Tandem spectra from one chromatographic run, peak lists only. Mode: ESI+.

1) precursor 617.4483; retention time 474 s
"Product m/z","Abundance"
"615.4302","100"
"560.2018","54"
"614.5078","38"
"279.1773","27"
"441.2452","25"
"254.2496","24"
"98.0959","24"
"583.6059","24"
"597.4821","24"
"433.2099","23"
"615.5915","23"
"189.0939","23"
"495.2613","23"
"561.2170","22"
"147.1057","21"
"615.7594","21"
"435.7880","21"
"580.6953","21"
"374.1053","19"
"261.1301","17"
"538.4415","17"
"583.1200","15"
"381.1666","15"
"480.6743","14"
"492.7466","14"
"536.7175","14"
"457.3241","13"
"512.5600","9"

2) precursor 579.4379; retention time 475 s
"Product m/z","Abundance"
"311.2934","100"
"312.2969","45"
"577.3353","25"
"325.0594","19"
"129.0904","16"
"450.8224","16"
"133.0871","15"
"209.1071","15"
"146.0771","14"
"258.0344","13"
"282.2762","12"
"577.3658","12"
"302.8606","11"
"295.2713","11"
"542.6562","11"
"217.0804","11"
"275.1453","10"
"257.1884","10"
"462.2994","9"
"480.7198","9"
"498.3841","8"
"533.7997","8"
"558.6390","7"
"577.4734","7"
"284.8539","7"
"543.3736","7"
"498.6655","5"
"546.9285","4"

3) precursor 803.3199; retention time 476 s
"Product m/z","Abundance"
"113.0575","100"
"642.7950","90"
"356.0650","89"
"758.8754","84"
"248.9559","83"
"209.1348","80"
"452.8656","72"
"590.5359","72"
"800.6634","72"
"687.8619","71"
"161.1125","67"
"299.0518","67"
"489.0374","67"
"358.0964","64"
"692.6315","58"
"189.1273","57"
"793.8744","56"
"218.9295","55"
"662.3674","54"
"383.2528","52"
"286.1412","47"
"357.0711","47"
"616.6400","47"
"801.5457","43"
"147.1215","42"
"494.3105","37"
"682.7018","37"
"731.4792","36"

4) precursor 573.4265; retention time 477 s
"Product m/z","Abundance"
"573.4321","100"
"571.4252","15"
"209.0162","14"
"242.1678","10"
"313.2646","9"
"172.9317","9"
"219.0599","8"
"275.1592","8"
"465.3966","8"
"184.1514","7"
"571.3755","7"
"135.0024","6"
"315.2034","6"
"112.0767","6"
"570.4088","6"
"439.7124","6"
"404.3478","5"
"456.3724","5"
"243.9409","5"
"571.4620","5"
"493.3265","4"
"565.9572","4"
"406.2610","4"
"445.2865","3"
"355.1070","2"
"284.1130","2"

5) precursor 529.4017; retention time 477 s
"Product m/z","Abundance"
"529.3979","100"
"406.2469","9"
"419.0749","8"
"254.9810","8"
"291.1508","8"
"203.1443","7"
"335.1521","6"
"311.3040","6"
"385.3519","6"
"527.3480","6"
"527.3969","6"
"527.1389","5"
"214.1044","5"
"287.2383","5"
"494.9314","5"
"527.3705","5"
"484.7650","4"
"148.1201","3"
"376.3052","3"
"500.8076","3"
"401.0379","3"
"508.8179","2"
"193.0429","2"

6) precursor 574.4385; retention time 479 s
"Product m/z","Abundance"
"574.4440","100"
"258.1685","23"
"572.4092","9"
"428.2961","6"
"121.1007","6"
"240.1552","6"
"318.2501","6"
"93.0695","6"
"493.3256","5"
"571.4116","5"
"571.4526","5"
"555.4007","5"
"509.1086","5"
"402.3284","5"
"411.9459","5"
"372.8372","5"
"88.0715","4"
"242.1670","4"
"398.8591","4"
"82.9453","4"
"80.9434","4"
"554.5045","4"
"211.1465","4"
"422.7779","4"
"508.7276","3"
"365.7408","3"
"186.1458","3"
"404.3413","3"

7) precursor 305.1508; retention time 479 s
"Product m/z","Abundance"
"305.1552","100"
"263.8945","16"
"218.8847","16"
"201.0834","14"
"297.2187","10"
"245.8738","10"
"257.8863","10"
"216.8763","10"
"243.8772","9"
"214.0262","8"
"256.8667","8"
"244.8430","8"
"107.0700","7"
"186.8889","6"
"235.8938","5"
"303.1348","2"

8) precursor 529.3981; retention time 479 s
"Product m/z","Abundance"
"529.4031","100"
"527.3819","82"
"406.9383","27"
"361.1792","26"
"265.1781","24"
"484.1877","22"
"508.6966","20"
"432.7103","18"
"242.1424","17"
"335.1567","17"
"444.2283","16"
"512.1833","16"
"233.0769","16"
"485.7813","16"
"290.9097","15"
"495.7203","15"
"200.9229","13"
"317.1347","12"
"406.7408","7"
"485.7342","6"
"527.3199","5"

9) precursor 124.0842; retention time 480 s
"Product m/z","Abundance"
"124.0859","100"
"107.0581","3"

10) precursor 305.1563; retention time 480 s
"Product m/z","Abundance"
"305.1568","100"
"162.9013","12"
"163.9031","10"
"210.8650","9"
"265.8878","8"
"161.0704","8"
"80.9552","8"
"279.8985","2"

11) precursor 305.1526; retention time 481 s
"Product m/z","Abundance"
"305.1556","100"
"80.9477","13"
"280.1777","8"

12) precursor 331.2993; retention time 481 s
"Product m/z","Abundance"
"331.3027","100"
"313.2904","48"
"211.1898","31"
"149.0634","30"
"107.0489","28"
"245.0584","19"
"131.0832","18"
"286.8092","18"
"258.8590","17"
"182.1967","15"
"329.1967","14"
"258.9079","14"
"285.1396","5"

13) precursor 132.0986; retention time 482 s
"Product m/z","Abundance"
"132.0978","100"
"86.0944","66"
"112.0181","56"
"109.9724","26"
"115.9611","23"
"98.9589","20"
"99.9517","20"

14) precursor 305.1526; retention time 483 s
"Product m/z","Abundance"
"305.1538","100"
"167.1001","12"
"303.1824","11"
"162.9014","10"
"281.9007","10"
"204.1299","7"
"303.3418","5"

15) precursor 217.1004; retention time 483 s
"Product m/z","Abundance"
"217.1019","100"
"132.0578","36"
"80.9472","15"

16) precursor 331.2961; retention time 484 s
"Product m/z","Abundance"
"285.8206","100"
"264.8239","71"
"201.9342","53"
"131.1237","48"
"254.8355","47"
"117.0712","43"
"117.0965","42"
"261.1228","41"
"265.8962","41"
"95.0129","36"
"313.2935","31"
"225.1977","17"
"149.0971","10"

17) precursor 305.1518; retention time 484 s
"Product m/z","Abundance"
"263.8934","100"
"247.1328","99"
"163.1066","88"
"251.9123","69"
"265.8903","66"
"282.9009","57"

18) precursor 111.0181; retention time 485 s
"Product m/z","Abundance"
"99.5117","100"
"100.5087","62"
"108.5180","42"
"90.5089","25"
"99.7064","10"
"109.4007","6"
"99.5724","3"

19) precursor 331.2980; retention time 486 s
"Product m/z","Abundance"
"331.3015","100"
"329.1796","24"
"315.2901","21"
"313.3102","21"
"162.9070","18"
"262.8501","18"
"312.8287","16"
"284.8110","14"
"314.3314","13"
"235.8455","10"
"113.1445","5"

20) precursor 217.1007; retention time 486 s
"Product m/z","Abundance"
"217.1040","100"
"200.9212","25"
"175.0911","18"
"211.9749","18"
"133.0744","15"
"80.9480","12"

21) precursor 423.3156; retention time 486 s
"Product m/z","Abundance"
"284.8076","100"
"407.3973","83"
"80.9421","80"
"337.1141","80"
"138.0830","62"
"353.1280","28"
"227.2025","23"

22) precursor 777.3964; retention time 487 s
"Product m/z","Abundance"
"777.4058","100"
"775.4963","12"
"445.7387","8"
"133.0850","7"
"80.9501","7"
"491.2660","6"
"774.0345","6"
"548.4048","6"
"775.5781","5"
"225.0409","5"
"649.3582","5"
"426.3600","5"
"520.3365","4"
"463.2429","4"
"213.2228","4"
"743.4838","4"
"267.0461","4"
"283.2630","4"
"756.7659","4"
"655.4415","4"
"181.9920","3"
"497.3152","3"
"511.3424","3"
"732.7349","3"
"309.2679","3"
"638.3908","3"
"362.2919","2"
"677.8672","2"

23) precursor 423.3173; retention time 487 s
"Product m/z","Abundance"
"423.3202","100"
"350.2627","9"
"135.0136","8"
"244.8488","7"
"284.8172","7"
"351.8051","6"
"274.8778","6"
"216.9264","4"
"420.7100","4"
"417.1165","3"

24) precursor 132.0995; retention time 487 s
"Product m/z","Abundance"
"132.1013","100"
"86.0996","26"
"115.9617","19"
"116.9697","18"
"118.9680","15"

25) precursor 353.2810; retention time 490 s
"Product m/z","Abundance"
"331.3065","100"
"353.2822","99"
"335.2822","63"
"351.2410","51"
"311.3496","50"
"331.1722","50"
"332.3109","50"
"259.8258","44"
"308.9071","43"
"333.3005","40"
"349.3036","35"
"313.2978","30"
"330.2345","20"
"259.9920","12"
"216.0956","8"

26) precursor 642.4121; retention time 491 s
"Product m/z","Abundance"
"640.4952","100"
"639.9279","45"
"254.1378","34"
"534.4948","34"
"190.9006","32"
"639.0295","31"
"631.9452","29"
"499.2632","28"
"368.2575","27"
"619.3753","27"
"225.1352","26"
"516.3067","25"
"640.8104","24"
"239.1579","24"
"223.1410","23"
"375.3088","23"
"566.9728","23"
"640.4109","23"
"358.8497","22"
"631.9109","22"
"255.2947","20"
"300.7867","20"
"639.4865","20"
"278.8237","19"
"389.3228","18"
"525.2803","18"
"327.2912","17"
"471.3229","17"

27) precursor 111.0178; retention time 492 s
"Product m/z","Abundance"
"98.0065","100"
"106.0155","99"
"101.0091","81"
"96.0092","45"

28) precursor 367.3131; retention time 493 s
"Product m/z","Abundance"
"367.3130","100"
"184.8834","32"
"248.9524","29"
"278.9021","28"
"324.0045","26"
"340.1176","16"
"337.1494","13"
"340.8542","8"

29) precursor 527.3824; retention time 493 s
"Product m/z","Abundance"
"527.3876","100"
"460.7523","19"
"394.8782","18"
"208.9370","17"
"227.1569","17"
"245.1325","17"
"341.2833","15"
"200.8596","14"
"511.4024","14"
"215.8778","13"
"502.1382","12"
"282.0479","11"
"335.1427","10"
"394.8090","10"
"271.8606","10"
"240.9173","10"
"493.3814","8"
"133.0846","6"
"525.7197","6"
"523.1387","5"

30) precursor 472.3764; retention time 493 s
"Product m/z","Abundance"
"472.3694","100"
"334.7315","35"
"153.0622","33"
"415.2514","33"
"426.7306","17"
"433.2646","17"

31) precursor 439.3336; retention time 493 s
"Product m/z","Abundance"
"439.3372","100"
"437.2332","14"
"240.8827","8"
"305.2867","8"
"207.1394","8"
"162.9054","8"
"285.2170","7"
"286.8110","6"

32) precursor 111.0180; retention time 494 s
"Product m/z","Abundance"
"97.0067","100"
"100.0089","51"
"98.9608","37"
"100.9250","18"

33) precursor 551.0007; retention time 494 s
"Product m/z","Abundance"
"536.9888","100"
"330.9618","71"
"511.0200","63"
"387.2442","62"
"89.0605","52"
"217.1940","52"
"469.8647","52"
"173.9903","50"
"281.3015","50"
"515.2420","47"
"405.2743","46"
"509.9836","44"
"312.2115","42"
"527.9865","40"
"321.9327","38"
"442.7296","38"
"177.0945","37"
"461.8717","31"
"228.9070","29"
"357.1306","25"
"534.2337","25"
"465.2811","20"
"538.0565","17"
"343.7369","11"

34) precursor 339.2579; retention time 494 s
"Product m/z","Abundance"
"208.9108","100"
"263.2040","63"
"209.0767","49"
"337.1049","33"

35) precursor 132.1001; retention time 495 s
"Product m/z","Abundance"
"132.1017","100"
"112.0165","28"
"115.9593","22"

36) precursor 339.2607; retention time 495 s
"Product m/z","Abundance"
"339.2657","100"
"337.1039","18"
"142.8709","5"
"298.8771","4"
"337.2186","3"

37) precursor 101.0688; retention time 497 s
"Product m/z","Abundance"
"101.0695","100"
"101.0901","21"
"100.5080","19"

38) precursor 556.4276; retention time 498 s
"Product m/z","Abundance"
"556.4343","100"
"80.9471","18"
"554.8727","18"
"554.3624","16"
"515.0052","13"
"284.8186","13"
"443.1011","12"
"208.1742","12"
"198.1486","11"
"177.1111","9"
"342.8066","8"
"441.2953","8"
"328.0519","8"
"553.4083","8"
"217.9015","8"
"419.2729","8"
"315.2104","7"
"223.0248","7"
"411.0108","7"
"387.2716","7"
"412.6823","7"
"308.2265","7"
"338.2319","6"
"554.4338","6"
"258.8527","6"
"342.7593","6"
"241.9815","6"
"279.2133","6"

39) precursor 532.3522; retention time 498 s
"Product m/z","Abundance"
"532.3543","100"
"378.7161","22"
"181.0836","21"
"324.7934","18"
"89.0588","16"
"178.0592","16"
"327.1901","16"
"529.8474","15"
"227.1311","15"
"254.1653","15"
"424.7899","14"
"525.2966","14"
"513.3847","13"
"530.2646","13"
"445.7369","13"
"199.0986","12"
"529.4081","12"
"463.9568","12"
"468.8554","8"
"362.7700","8"
"417.3217","7"
"524.7790","7"
"134.0853","5"
"501.3379","5"
"530.4086","5"
"362.9477","4"
"503.1548","3"

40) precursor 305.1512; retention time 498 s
"Product m/z","Abundance"
"305.1556","100"
"162.8980","11"
"243.8852","10"
"285.2739","8"
"263.8899","7"
"265.2593","7"
"303.1440","5"
"264.8839","5"
"287.1737","4"

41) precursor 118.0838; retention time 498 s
"Product m/z","Abundance"
"118.0858","100"
"116.9688","12"
"118.2431","2"

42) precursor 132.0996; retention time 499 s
"Product m/z","Abundance"
"132.1033","100"
"115.9617","30"
"98.9571","29"
"86.0965","28"
"117.9668","28"
"120.0232","10"

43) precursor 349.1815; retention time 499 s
"Product m/z","Abundance"
"349.1846","100"
"169.9270","31"
"324.6612","25"
"347.2528","22"

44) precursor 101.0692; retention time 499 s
"Product m/z","Abundance"
"101.0698","100"

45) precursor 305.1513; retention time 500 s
"Product m/z","Abundance"
"305.1556","100"
"263.8942","15"
"281.0233","13"
"303.1533","11"
"269.8622","9"
"262.8929","9"
"247.0969","7"
"262.8278","4"
"162.9027","2"

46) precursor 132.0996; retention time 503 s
"Product m/z","Abundance"
"86.0956","100"
"132.1015","46"
"100.0111","24"

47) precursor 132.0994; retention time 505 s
"Product m/z","Abundance"
"132.0986","100"
"86.0942","97"
"117.9552","51"
"101.0092","49"
"114.9570","43"
"121.0202","29"
"109.0165","22"
"110.0145","14"
"121.0362","12"

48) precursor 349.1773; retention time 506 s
"Product m/z","Abundance"
"349.1806","100"
"126.0791","17"
"303.8381","17"
"347.1878","12"
"271.2680","11"
"289.0616","7"

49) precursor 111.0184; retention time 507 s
"Product m/z","Abundance"
"84.0520","100"
"99.1195","79"

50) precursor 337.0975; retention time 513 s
"Product m/z","Abundance"
"335.1643","100"
"239.1428","69"
"308.8952","48"
"296.3314","44"
"291.1511","34"
"125.9505","11"

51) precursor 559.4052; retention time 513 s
"Product m/z","Abundance"
"557.4286","100"
"202.8785","38"
"111.1170","28"
"173.1354","23"
"369.1325","23"
"541.9313","23"
"517.4224","22"
"284.8464","21"
"281.0247","20"
"303.0784","20"
"304.2566","17"
"226.1959","17"
"379.2359","11"
"552.3251","6"
"473.3023","3"

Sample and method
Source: Homo sapiens
MS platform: maXis
Study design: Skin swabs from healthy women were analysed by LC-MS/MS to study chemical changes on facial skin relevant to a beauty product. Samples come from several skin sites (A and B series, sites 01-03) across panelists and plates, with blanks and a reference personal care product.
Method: C18 reverse phase, ESI positive, maXis
Clinical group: healthy
Extract: ethanol-water 1:1
Material: facial skin swab
Study: Shiseido skin samples
MassIVE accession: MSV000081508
